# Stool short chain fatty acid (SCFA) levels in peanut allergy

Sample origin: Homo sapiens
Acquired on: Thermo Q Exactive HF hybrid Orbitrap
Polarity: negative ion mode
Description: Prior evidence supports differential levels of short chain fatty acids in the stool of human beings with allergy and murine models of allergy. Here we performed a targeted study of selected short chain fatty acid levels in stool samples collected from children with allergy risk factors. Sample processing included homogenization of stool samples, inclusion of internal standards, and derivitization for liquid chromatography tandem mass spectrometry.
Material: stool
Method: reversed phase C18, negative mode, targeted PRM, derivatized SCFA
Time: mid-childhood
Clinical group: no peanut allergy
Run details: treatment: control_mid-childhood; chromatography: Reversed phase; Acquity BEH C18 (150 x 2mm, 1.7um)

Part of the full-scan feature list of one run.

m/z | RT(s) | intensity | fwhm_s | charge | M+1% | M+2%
277.877 | 561 | 1.0e4 | 11 | - | - | -
221.903 | 561 | 8.8e3 | 12 | - | - | -
273.171 | 561 | 6.0e3 | 4 | - | - | -
489.831 | 561 | 5.0e3 | 8 | - | - | -
256.938 | 561 | 4.9e3 | 2 | - | - | -
182.896 | 561 | 4.5e3 | 9 | - | - | -
330.900 | 561 | 1.8e4 | 14 | - | - | -
182.900 | 561 | 1.0e4 | 11 | - | - | -
223.902 | 561 | 6.8e3 | 9 | - | - | -
377.845 | 561 | 6.7e3 | 10 | - | - | -
230.900 | 561 | 5.5e3 | 10 | - | - | -
323.939 | 561 | 4.9e3 | 7 | - | - | -
445.832 | 561 | 4.6e3 | 2 | - | - | -
261.851 | 561 | 2.1e4 | 12 | - | - | -
182.921 | 561 | 8.9e3 | 12 | - | - | -
307.857 | 561 | 8.9e3 | 10 | - | - | -
255.922 | 561 | 8.1e3 | 10 | - | - | -
342.948 | 561 | 6.2e3 | 10 | - | - | -
209.834 | 561 | 5.9e3 | 10 | - | - | -
219.931 | 561 | 5.8e3 | 9 | - | - | -
243.011 | 561 | 5.7e3 | 10 | - | - | -
298.888 | 561 | 4.7e3 | 7 | - | - | -
415.867 | 561 | 4.6e3 | 2 | - | - | -
388.892 | 562 | 9.7e3 | 11 | - | - | -
339.911 | 562 | 7.9e3 | 7 | - | - | -
181.917 | 562 | 7.4e3 | 11 | - | - | -
261.893 | 562 | 7.4e3 | 10 | - | - | -
164.897 | 562 | 5.6e3 | 5 | - | - | -
280.051 | 562 | 4.6e3 | 3 | - | - | -
165.894 | 562 | 1.2e4 | 11 | - | - | -
229.874 | 562 | 9.5e3 | 10 | - | - | -
495.847 | 562 | 7.4e3 | 11 | - | - | -
215.930 | 562 | 1.9e4 | 3 | - | - | -
217.928 | 562 | 1.7e4 | 3 | - | - | -
207.837 | 562 | 1.7e4 | 11 | - | - | -
234.158 | 562 | 5.2e3 | 9 | - | - | -
416.848 | 562 | 4.9e3 | 5 | - | - | -
183.913 | 562 | 4.9e3 | 4 | - | - | -
271.921 | 562 | 2.0e4 | 12 | - | - | -
265.890 | 562 | 1.2e4 | 11 | - | - | -
